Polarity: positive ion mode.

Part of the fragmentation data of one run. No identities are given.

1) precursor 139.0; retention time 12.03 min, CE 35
98.0:100 121.0:93 96.1:50 111.1:43 97.1:39 120.1:22 95.1:19 93.1:13 110.1:13 122.1:12 81.0:11 99.0:11 112.1:7 83.1:6 69.0:6 117.9:5 79.1:5 118.9:5 94.1:4 82.1:4

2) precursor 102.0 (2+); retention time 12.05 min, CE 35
81.5:100 60.0:27 58.9:9 90.5:6

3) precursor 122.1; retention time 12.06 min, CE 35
104.0:100 102.1:51 81.5:6 94.1:4

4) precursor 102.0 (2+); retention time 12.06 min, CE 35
81.5:100 59.9:31 58.8:9 90.4:6 61.0:3

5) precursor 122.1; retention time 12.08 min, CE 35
104.1:100 102.0:78 81.5:9 101.2:4 94.2:3

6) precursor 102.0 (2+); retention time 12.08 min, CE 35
81.6:100 60.0:29 59.0:8 90.5:8 60.9:3

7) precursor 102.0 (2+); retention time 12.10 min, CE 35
81.5:100 60.0:33 59.0:10 90.5:8 61.0:3

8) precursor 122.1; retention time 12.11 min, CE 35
104.1:100 102.0:92 81.4:9 94.1:4 93.1:3

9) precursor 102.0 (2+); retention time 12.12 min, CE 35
81.6:100 60.0:27 59.0:9 90.5:8 61.0:3

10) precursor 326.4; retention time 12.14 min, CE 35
186.3:100 326.4:80 309.2:9 187.2:8 308.2:7 307.3:5 184.3:4

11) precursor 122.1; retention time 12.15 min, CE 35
102.0:100 104.0:90 81.5:11 101.4:3

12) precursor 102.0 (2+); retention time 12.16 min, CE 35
81.6:100 60.0:29 59.0:11 90.5:8 61.0:3

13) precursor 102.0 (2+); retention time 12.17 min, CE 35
81.6:100 60.0:34 58.9:11 90.5:8 61.0:3

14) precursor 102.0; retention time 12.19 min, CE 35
81.6:100 60.0:29 58.9:10 90.4:7 61.0:3

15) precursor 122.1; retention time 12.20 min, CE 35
101.9:100 104.0:75 81.5:9

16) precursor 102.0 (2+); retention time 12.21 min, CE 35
81.5:100 59.9:34 58.9:9 90.5:7 61.0:3

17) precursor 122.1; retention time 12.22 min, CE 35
101.9:100 104.0:85 81.4:9

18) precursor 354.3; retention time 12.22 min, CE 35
175.0:100 103.1:85 337.2:30 336.4:19 267.0:13 335.3:5 279.3:4

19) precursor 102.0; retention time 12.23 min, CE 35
81.4:100 60.0:28 58.9:7 90.6:7

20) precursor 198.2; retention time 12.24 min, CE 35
97.0:100 83.1:77 180.1:49 121.1:48 69.0:38 95.1:38 107.1:37 111.2:37 81.1:35 100.1:30 114.1:30 181.1:29 163.3:28 179.1:27 93.1:27 128.2:24 125.1:22 86.0:20 109.2:17 139.2:16 135.1:15 67.0:13 79.1:13 156.3:13 72.1:12 71.0:12 85.1:10 123.1:10

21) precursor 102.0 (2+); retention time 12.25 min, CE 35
81.5:100 59.9:31 58.9:9 90.5:7 61.0:3

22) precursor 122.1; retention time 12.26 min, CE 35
104.0:100 102.1:63 81.5:9 94.1:4

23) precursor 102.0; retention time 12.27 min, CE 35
81.5:100 59.9:29 58.9:9 90.4:7 61.0:3

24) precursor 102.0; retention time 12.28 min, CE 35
81.5:100 60.0:32 58.9:10 90.4:7 60.9:3

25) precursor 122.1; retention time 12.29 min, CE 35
102.1:100 104.0:91 81.5:11 94.1:3

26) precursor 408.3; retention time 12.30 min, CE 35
390.3:100 389.2:46 391.2:34 366.8:27 352.3:26 334.4:20 351.2:16 353.4:15 221.2:13 363.2:12 364.1:11 335.4:9 199.2:9 301.2:9 347.1:9 398.3:9 373.2:9 408.4:9 287.3:8 280.2:8 379.4:8 348.1:8 308.2:7 376.2:7 331.3:6 362.1:6 393.1:6 333.1:6

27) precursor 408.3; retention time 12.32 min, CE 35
390.3:100 389.3:63 352.3:25 334.3:20 391.2:20 367.2:13 351.2:12 376.4:12 280.2:11 333.4:11 335.3:11 363.4:9 362.4:9 266.3:9 353.4:8 393.0:8 221.2:7 323.2:7 293.1:7 239.2:6 275.2:6 209.1:6 373.3:6 309.2:6 408.4:6 361.1:5 347.2:5 365.3:5

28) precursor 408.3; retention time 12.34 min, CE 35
390.3:100 389.2:71 391.3:22 352.3:20 334.4:14 353.4:11 266.3:10 221.2:9 315.1:9 363.1:9 335.3:8 349.4:8 367.1:7 364.0:7 351.4:7 263.2:6 408.5:6 250.3:6 393.1:6 347.2:6 371.4:6 372.3:6 370.3:6 362.3:5 398.5:5 361.4:5 206.9:5 348.3:5

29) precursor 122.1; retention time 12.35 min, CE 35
104.1:100 102.0:86 81.5:10 94.0:4

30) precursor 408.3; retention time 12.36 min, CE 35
390.3:100 389.3:71 391.2:37 352.3:26 266.2:21 335.4:17 351.1:17 367.0:17 334.3:17 363.2:16 353.4:12 364.2:10 408.5:10 221.4:9 280.3:8 301.2:8 376.2:8 398.9:7 349.1:7 347.3:7 365.1:7 264.3:6 360.9:6 239.2:6 322.9:6 333.4:6 339.0:6 287.2:6
